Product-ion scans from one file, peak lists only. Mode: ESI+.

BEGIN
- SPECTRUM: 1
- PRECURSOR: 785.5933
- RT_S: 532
M/Z	rel_int
184.0735	100
END

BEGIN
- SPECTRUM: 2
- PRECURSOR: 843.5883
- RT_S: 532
M/Z	rel_int
658.5858	100
657.5793	17
184.0738	16
109.1014	5
304.0166	5
81.0699	5
797.5384	4
640.5417	4
451.0702	4
531.3716	4
END

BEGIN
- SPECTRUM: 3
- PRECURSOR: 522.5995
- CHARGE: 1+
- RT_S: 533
M/Z	rel_int
522.5975	100
265.2717	3
74.8493	2
93.9038	1
60.1832	1
END

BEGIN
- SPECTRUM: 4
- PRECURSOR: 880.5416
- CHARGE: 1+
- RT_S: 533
M/Z	rel_int
782.5600	100
599.4977	98
723.4953	36
146.9821	30
682.9330	29
86.0962	29
610.9920	26
285.2516	25
325.7861	25
END

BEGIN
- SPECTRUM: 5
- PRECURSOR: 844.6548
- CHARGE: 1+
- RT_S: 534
M/Z	rel_int
184.0735	100
786.6058	13
659.5830	11
END

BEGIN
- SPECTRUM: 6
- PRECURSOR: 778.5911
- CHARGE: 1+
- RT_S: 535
M/Z	rel_int
116.1434	100
END

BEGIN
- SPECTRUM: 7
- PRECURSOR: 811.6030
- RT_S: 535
M/Z	rel_int
184.0734	100
185.0769	4
END

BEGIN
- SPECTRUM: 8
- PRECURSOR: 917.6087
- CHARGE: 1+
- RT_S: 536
M/Z	rel_int
657.5826	100
184.0735	38
85.1015	5
532.8565	5
95.0857	4
71.0859	4
341.3058	4
739.2942	4
83.0855	3
176.8994	3
END

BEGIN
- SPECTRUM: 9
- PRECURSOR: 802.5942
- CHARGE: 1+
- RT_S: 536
M/Z	rel_int
184.0736	100
661.5767	70
271.2417	64
75.0441	64
107.0861	61
289.2516	59
77.0604	51
205.1961	50
71.0856	44
END

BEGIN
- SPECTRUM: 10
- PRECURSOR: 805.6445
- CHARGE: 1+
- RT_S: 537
M/Z	rel_int
577.5193	100
88.1126	24
620.5723	11
217.0994	8
111.8395	7
65.9504	7
END

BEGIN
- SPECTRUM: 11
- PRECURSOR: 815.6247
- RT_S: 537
M/Z	rel_int
184.0734	100
185.0771	30
186.0780	20
631.5659	13
815.6158	3
END

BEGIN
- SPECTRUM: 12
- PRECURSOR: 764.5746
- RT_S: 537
M/Z	rel_int
102.1278	100
184.0733	38
186.0779	7
185.0764	6
END

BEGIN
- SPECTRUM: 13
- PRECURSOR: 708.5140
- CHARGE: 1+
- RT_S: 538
M/Z	rel_int
551.3282	100
607.3939	62
663.4482	46
495.2632	34
621.3586	10
606.8180	9
384.7091	8
189.1531	8
END

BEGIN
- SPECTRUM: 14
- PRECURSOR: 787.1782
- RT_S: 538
M/Z	rel_int
184.0733	100
185.0767	6
END

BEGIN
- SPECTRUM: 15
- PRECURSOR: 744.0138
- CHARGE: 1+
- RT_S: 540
M/Z	rel_int
603.5350	100
265.2525	9
95.0856	5
83.0856	3
81.0700	3
135.1168	3
97.1012	3
END

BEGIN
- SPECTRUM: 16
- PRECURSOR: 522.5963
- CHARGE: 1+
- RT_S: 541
M/Z	rel_int
522.5980	100
368.5087	6
208.7202	6
409.5506	6
108.3758	6
315.5019	5
92.6255	5
505.8340	5
96.5278	5
201.4919	5
END

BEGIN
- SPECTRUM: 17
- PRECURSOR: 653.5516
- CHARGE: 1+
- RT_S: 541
M/Z	rel_int
653.5459	100
367.3177	51
95.0857	43
81.0698	37
623.5391	30
540.3728	29
373.0727	28
511.2484	27
83.0859	27
282.1080	26
END

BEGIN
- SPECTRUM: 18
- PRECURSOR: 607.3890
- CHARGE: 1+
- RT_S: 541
M/Z	rel_int
495.2659	100
551.3300	36
439.2039	11
406.8274	9
529.1375	9
131.8374	8
118.0674	8
71.9194	7
84.0793	7
54.9038	6
END

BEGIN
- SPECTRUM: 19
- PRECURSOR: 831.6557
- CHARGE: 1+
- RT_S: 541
M/Z	rel_int
603.5336	100
88.1121	30
184.0734	10
155.8122	10
347.2060	8
END

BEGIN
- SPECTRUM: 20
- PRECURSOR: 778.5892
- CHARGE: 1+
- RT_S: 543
M/Z	rel_int
116.1435	100
184.0733	28
185.0773	6
186.0784	3
END

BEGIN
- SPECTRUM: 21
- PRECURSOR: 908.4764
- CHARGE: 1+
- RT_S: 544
M/Z	rel_int
788.5184	100
908.4639	14
87.9141	4
85.8816	4
661.9067	4
END

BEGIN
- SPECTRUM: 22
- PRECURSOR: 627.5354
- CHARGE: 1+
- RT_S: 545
M/Z	rel_int
88.1123	100
378.7162	10
618.9783	10
110.1318	9
444.9844	9
106.9659	8
102.8501	8
END

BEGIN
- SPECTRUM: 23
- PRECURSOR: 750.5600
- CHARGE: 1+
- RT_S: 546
M/Z	rel_int
88.1122	100
184.0734	5
END

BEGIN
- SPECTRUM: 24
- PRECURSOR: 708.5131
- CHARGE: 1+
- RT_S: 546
M/Z	rel_int
607.3912	100
551.3293	83
663.4564	67
495.2705	43
350.8570	6
152.1549	5
END

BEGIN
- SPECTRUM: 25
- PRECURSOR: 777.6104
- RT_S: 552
M/Z	rel_int
184.0735	100
185.0771	40
186.0779	27
386.2758	13
385.2755	12
389.3047	7
777.6037	6
393.2965	3
END

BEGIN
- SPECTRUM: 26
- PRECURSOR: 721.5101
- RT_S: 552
M/Z	rel_int
184.0734	100
185.0769	12
END

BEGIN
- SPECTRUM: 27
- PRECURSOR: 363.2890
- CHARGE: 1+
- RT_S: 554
M/Z	rel_int
363.2913	100
100.8818	81
77.0133	71
84.9186	67
END

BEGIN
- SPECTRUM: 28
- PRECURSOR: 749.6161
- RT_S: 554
M/Z	rel_int
184.0734	100
185.0770	35
186.0778	25
88.1121	10
706.4882	5
749.6127	5
187.0814	3
END

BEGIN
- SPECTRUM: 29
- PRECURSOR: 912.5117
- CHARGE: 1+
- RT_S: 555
M/Z	rel_int
814.5328	100
693.6915	8
559.1562	8
392.8583	8
400.3539	7
309.9601	7
END

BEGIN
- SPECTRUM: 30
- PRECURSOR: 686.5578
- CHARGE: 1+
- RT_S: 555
M/Z	rel_int
523.4705	100
646.6346	23
545.5182	22
405.1692	20
150.0041	17
92.0273	17
54.0606	14
END

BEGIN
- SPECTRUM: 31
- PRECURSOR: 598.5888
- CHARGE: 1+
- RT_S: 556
M/Z	rel_int
59.0607	100
88.1118	4
210.0722	3
END

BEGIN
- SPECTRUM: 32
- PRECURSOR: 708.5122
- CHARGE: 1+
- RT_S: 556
M/Z	rel_int
607.3943	100
551.3342	88
663.4518	17
495.2650	17
378.8849	16
334.1087	13
256.7918	12
102.0867	11
50.9262	10
END

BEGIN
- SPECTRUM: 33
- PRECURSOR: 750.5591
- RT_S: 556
M/Z	rel_int
88.1122	100
184.0735	17
185.0770	7
186.0782	7
END

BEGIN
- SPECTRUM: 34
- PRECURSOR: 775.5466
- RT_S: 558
M/Z	rel_int
184.0734	100
185.0768	15
164.0086	5
732.5015	5
634.5254	4
186.0781	3
END

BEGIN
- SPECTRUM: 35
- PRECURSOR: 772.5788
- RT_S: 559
M/Z	rel_int
184.0735	100
END

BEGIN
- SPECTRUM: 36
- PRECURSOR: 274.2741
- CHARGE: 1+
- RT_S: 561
M/Z	rel_int
274.2741	100
91.3670	3
END

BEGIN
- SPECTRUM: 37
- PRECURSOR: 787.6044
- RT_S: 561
M/Z	rel_int
184.0735	100
185.0771	5
END

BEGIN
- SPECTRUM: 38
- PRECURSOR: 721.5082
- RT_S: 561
M/Z	rel_int
184.0735	100
59.0607	35
185.0768	10
END

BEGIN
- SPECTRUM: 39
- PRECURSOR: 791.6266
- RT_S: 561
M/Z	rel_int
184.0734	100
185.0766	24
186.0782	13
END

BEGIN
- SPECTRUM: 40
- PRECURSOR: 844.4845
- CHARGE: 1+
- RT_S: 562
M/Z	rel_int
746.5078	100
659.5839	5
746.3872	4
348.2686	4
575.8332	4
352.2797	3
88.1121	3
167.9800	3
191.0544	3
END

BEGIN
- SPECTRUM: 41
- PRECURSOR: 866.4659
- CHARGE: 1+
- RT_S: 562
M/Z	rel_int
184.0734	100
746.5095	49
569.7816	5
482.3871	4
755.6495	4
452.1100	4
87.9137	4
133.9686	4
63.8892	3
END

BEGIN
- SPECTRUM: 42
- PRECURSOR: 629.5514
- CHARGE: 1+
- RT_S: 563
M/Z	rel_int
629.5546	100
95.0857	18
81.0701	14
123.1174	13
83.0856	13
387.8146	12
79.0499	12
85.9107	10
85.9409	9
END

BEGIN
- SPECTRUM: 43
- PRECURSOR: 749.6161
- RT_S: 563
M/Z	rel_int
184.0734	100
186.0776	26
185.0771	25
88.1122	21
749.6144	4
END

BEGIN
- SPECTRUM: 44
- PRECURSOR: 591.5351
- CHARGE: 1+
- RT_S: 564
M/Z	rel_int
591.5394	100
159.0732	19
476.4700	16
241.0088	16
144.8665	13
END

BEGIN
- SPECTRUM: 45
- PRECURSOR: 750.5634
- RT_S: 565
M/Z	rel_int
88.1122	100
164.0085	18
707.4969	15
120.9662	9
184.0731	9
441.2386	5
185.0773	4
609.5208	4
587.5365	4
END

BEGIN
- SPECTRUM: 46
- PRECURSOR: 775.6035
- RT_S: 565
M/Z	rel_int
184.0735	100
185.0770	25
186.0772	13
732.5068	10
164.0083	7
634.5230	4
END

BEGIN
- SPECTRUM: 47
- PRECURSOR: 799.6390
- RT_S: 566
M/Z	rel_int
184.0734	100
185.0772	12
799.6373	3
END

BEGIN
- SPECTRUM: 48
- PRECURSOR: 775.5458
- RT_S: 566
M/Z	rel_int
184.0733	100
185.0770	22
186.0780	13
732.4966	7
164.0086	4
634.5209	4
END

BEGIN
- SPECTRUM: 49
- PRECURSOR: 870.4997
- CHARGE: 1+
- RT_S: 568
M/Z	rel_int
772.5235	100
91.3753	9
184.0732	8
220.8061	5
86.6720	4
85.5883	4
68.8078	4
78.4570	3
63.3582	3
END

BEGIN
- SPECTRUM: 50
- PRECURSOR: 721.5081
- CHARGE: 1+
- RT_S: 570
M/Z	rel_int
59.0608	100
184.0731	58
360.2770	6
204.0983	5
170.1701	5
370.8311	5
186.8749	5
571.2348	5
322.8459	5
336.1809	5
END

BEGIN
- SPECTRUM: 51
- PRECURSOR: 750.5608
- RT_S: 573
M/Z	rel_int
88.1122	100
164.0083	11
707.4990	11
120.9663	5
609.5175	5
END

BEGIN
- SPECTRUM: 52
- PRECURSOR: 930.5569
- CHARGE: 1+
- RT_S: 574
M/Z	rel_int
810.6021	100
627.5278	57
751.5202	47
146.9822	23
178.0184	10
244.8053	10
72.9488	10
END

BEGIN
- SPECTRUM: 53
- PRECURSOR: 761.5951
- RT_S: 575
M/Z	rel_int
184.0735	100
185.0769	14
186.0776	4
END

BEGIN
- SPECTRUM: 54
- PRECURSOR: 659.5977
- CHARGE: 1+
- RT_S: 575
M/Z	rel_int
659.5947	100
225.1037	18
95.0852	17
613.5236	16
59.0496	15
641.0624	15
106.0654	14
154.0755	13
END

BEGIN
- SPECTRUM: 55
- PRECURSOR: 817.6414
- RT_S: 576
M/Z	rel_int
184.0735	100
185.0770	30
186.0778	22
633.5842	9
END

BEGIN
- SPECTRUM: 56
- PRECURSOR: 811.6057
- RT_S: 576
M/Z	rel_int
184.0734	100
86.0965	3
END

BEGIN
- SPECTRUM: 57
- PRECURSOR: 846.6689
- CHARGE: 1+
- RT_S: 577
M/Z	rel_int
184.0734	100
661.6025	15
788.6174	10
705.5714	5
END

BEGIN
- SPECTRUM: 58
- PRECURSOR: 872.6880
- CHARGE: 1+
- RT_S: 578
M/Z	rel_int
184.0736	100
814.6310	17
130.1518	4
241.1930	4
102.1286	4
END

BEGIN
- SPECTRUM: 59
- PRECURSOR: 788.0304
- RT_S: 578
M/Z	rel_int
184.0734	100
END

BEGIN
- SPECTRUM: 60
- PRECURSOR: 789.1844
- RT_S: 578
M/Z	rel_int
184.0734	100
185.0769	4
END

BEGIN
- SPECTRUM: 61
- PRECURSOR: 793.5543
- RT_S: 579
M/Z	rel_int
652.5357	100
164.0084	81
184.0736	36
120.9664	30
750.5137	26
793.5581	22
186.0779	18
630.5521	17
185.0772	17
651.5295	11
END

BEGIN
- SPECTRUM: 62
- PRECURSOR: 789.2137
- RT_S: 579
M/Z	rel_int
184.0734	100
185.0769	5
END

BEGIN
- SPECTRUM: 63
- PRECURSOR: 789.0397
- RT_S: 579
M/Z	rel_int
184.0734	100
185.0769	3
END

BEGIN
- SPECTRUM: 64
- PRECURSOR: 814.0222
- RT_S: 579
M/Z	rel_int
184.0733	100
END

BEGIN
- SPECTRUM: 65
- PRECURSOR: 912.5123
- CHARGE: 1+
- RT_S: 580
M/Z	rel_int
814.5337	100
447.8211	4
217.2106	4
169.2073	4
300.9395	4
END

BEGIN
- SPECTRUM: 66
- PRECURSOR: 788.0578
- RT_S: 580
M/Z	rel_int
184.0735	100
END

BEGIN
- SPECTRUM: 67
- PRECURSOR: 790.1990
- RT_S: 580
M/Z	rel_int
184.0735	100
185.0770	16
END

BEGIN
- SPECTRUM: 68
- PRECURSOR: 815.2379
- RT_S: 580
M/Z	rel_int
184.0735	100
185.0770	5
END

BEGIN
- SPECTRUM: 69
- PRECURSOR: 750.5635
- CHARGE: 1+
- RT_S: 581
M/Z	rel_int
88.1122	100
707.4967	3
END

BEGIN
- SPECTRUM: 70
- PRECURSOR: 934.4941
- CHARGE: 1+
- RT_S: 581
M/Z	rel_int
814.5358	100
836.6088	9
653.5475	8
146.9818	6
652.5710	4
END

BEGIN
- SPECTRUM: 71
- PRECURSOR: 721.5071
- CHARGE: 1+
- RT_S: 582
M/Z	rel_int
59.0608	100
184.0734	26
374.0113	5
426.0603	5
END

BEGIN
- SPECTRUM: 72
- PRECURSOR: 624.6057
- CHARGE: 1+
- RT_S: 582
M/Z	rel_int
59.0608	100
91.3671	17
88.1121	4
190.4846	4
162.9827	3
62.5858	3
71.7376	3
END

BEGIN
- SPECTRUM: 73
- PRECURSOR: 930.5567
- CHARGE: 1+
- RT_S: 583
M/Z	rel_int
810.5893	100
627.5340	54
146.9820	35
751.5230	30
844.5617	20
905.8888	17
810.7327	16
158.1703	16
94.1268	15
END

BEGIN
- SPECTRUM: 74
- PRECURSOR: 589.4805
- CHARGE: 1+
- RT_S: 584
M/Z	rel_int
589.4764	100
308.8377	14
123.1180	13
366.8893	12
217.2048	12
74.8788	10
END

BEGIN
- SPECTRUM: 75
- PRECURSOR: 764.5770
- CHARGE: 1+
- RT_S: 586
M/Z	rel_int
102.1278	100
236.2389	7
184.0730	6
669.2164	4
608.1484	4
682.1385	3
END

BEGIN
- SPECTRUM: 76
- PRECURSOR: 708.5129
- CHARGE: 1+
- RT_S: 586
M/Z	rel_int
551.3282	100
607.3860	95
663.4495	46
495.2657	44
395.3112	25
115.8818	23
102.9521	22
100.9989	22
END

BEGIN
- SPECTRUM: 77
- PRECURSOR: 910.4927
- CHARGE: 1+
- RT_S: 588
M/Z	rel_int
790.5331	100
910.4883	7
708.5411	5
271.0332	4
414.8515	4
256.1126	4
403.3191	4
END

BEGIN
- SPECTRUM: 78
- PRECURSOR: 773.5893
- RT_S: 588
M/Z	rel_int
184.0735	100
632.5694	50
185.0769	9
631.5632	4
END

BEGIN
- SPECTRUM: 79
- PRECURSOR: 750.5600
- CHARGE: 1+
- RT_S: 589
M/Z	rel_int
88.1122	100
184.0734	45
185.0766	12
609.5601	9
END

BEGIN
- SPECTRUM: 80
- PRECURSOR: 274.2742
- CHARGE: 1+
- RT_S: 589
M/Z	rel_int
274.2740	100
91.3747	4
END

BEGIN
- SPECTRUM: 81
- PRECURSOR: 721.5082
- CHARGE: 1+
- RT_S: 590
M/Z	rel_int
59.0607	100
184.0733	13
538.0642	9
147.0017	8
580.5413	8
584.8235	8
357.4385	8
175.9728	7
END

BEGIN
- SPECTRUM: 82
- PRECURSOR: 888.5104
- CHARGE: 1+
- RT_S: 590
M/Z	rel_int
790.5338	100
END

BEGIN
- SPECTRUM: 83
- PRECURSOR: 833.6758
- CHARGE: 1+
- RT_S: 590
M/Z	rel_int
605.5519	100
650.5854	16
88.1122	16
184.0738	12
629.4716	11
365.7191	9
689.4135	9
598.9996	8
535.4253	8
66.9189	7
END

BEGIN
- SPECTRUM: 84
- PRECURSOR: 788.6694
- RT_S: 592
M/Z	rel_int
184.0735	100
END

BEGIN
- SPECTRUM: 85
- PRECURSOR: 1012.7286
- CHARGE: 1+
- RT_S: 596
M/Z	rel_int
1012.7323	100
262.2522	6
912.9563	6
165.9559	6
225.1556	6
265.2884	5
139.0417	5
END

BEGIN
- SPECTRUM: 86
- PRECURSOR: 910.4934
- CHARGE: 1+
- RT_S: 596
M/Z	rel_int
790.5323	100
480.8867	17
183.0078	16
541.6692	15
531.7083	14
590.2349	13
372.9827	13
222.8666	13
87.9132	12
END

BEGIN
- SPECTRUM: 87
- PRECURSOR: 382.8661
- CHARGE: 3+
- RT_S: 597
M/Z	rel_int
284.8888	100
164.9301	65
266.8783	46
262.9073	19
142.9483	9
364.8563	7
244.8966	6
346.8450	4
END

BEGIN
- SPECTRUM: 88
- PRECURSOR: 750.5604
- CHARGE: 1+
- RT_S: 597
M/Z	rel_int
88.1122	100
184.0737	5
END

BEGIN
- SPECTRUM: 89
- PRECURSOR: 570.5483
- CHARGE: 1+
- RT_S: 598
M/Z	rel_int
570.5473	100
81.0700	11
71.0859	9
57.0703	8
95.0857	8
133.0860	7
225.2221	6
89.0598	6
69.0700	5
97.1012	5
END

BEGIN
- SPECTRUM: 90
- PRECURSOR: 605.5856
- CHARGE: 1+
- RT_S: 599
M/Z	rel_int
299.2585	100
346.3336	90
570.5490	79
541.1653	6
236.8482	5
103.0938	4
END

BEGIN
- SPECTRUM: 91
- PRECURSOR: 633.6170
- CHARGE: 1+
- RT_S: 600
M/Z	rel_int
407.0068	100
227.2743	88
233.9356	80
123.0613	76
316.1378	75
END

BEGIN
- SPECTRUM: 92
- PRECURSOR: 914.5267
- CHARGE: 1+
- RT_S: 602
M/Z	rel_int
816.5486	100
685.0807	7
167.9792	7
782.4479	7
721.7195	7
161.0071	6
300.2389	6
END

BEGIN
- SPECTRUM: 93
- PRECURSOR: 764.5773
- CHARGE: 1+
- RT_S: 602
M/Z	rel_int
102.1280	100
262.2532	9
184.0738	5
107.0924	5
587.4716	4
53.9645	4
163.1621	4
70.0220	3
END

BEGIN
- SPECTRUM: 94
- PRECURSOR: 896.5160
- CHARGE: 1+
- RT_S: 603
M/Z	rel_int
798.5385	100
798.4016	4
END

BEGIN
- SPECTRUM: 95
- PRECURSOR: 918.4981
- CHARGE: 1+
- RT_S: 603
M/Z	rel_int
798.5386	100
799.5258	7
918.4880	6
642.3585	5
END

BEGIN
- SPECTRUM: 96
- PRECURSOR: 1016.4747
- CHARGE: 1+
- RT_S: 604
M/Z	rel_int
798.5371	100
918.4868	32
650.2229	12
537.2908	9
459.5597	9
514.5239	8
139.9720	7
110.0265	7
148.0679	7
END

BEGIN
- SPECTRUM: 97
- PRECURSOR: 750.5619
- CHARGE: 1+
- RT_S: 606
M/Z	rel_int
184.0734	100
88.1122	63
185.0771	26
186.0774	8
END

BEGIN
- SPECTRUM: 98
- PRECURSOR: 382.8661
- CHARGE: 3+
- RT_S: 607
M/Z	rel_int
284.8890	100
164.9301	72
266.8786	44
262.9073	17
142.9482	9
244.8966	7
364.8546	5
346.8443	5
END

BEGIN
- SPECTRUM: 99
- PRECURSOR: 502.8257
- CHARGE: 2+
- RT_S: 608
M/Z	rel_int
386.8375	100
404.8483	73
284.8891	63
88.1122	26
368.8271	25
164.9298	23
266.8771	21
306.8697	13
264.2675	5
END

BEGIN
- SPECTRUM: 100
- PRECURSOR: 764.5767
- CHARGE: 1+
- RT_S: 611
M/Z	rel_int
102.1279	100
276.8148	4
374.2823	4
476.1446	4
540.7894	4
END

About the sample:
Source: Homo sapiens
MS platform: Thermo Q Exactive Orbitrap
Preparation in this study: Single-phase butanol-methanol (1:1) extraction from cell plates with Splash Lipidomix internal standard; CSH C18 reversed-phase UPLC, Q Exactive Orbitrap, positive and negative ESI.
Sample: extract: butanol-methanol (1:1); method: positive polarity, reversed-phase C18; material: LNCaP AI cells; strain: LNCaP AI; chromatography: Reversed phase; Acquity CSH C18 (100 x 2.1mm, 1.7um)
Dataset: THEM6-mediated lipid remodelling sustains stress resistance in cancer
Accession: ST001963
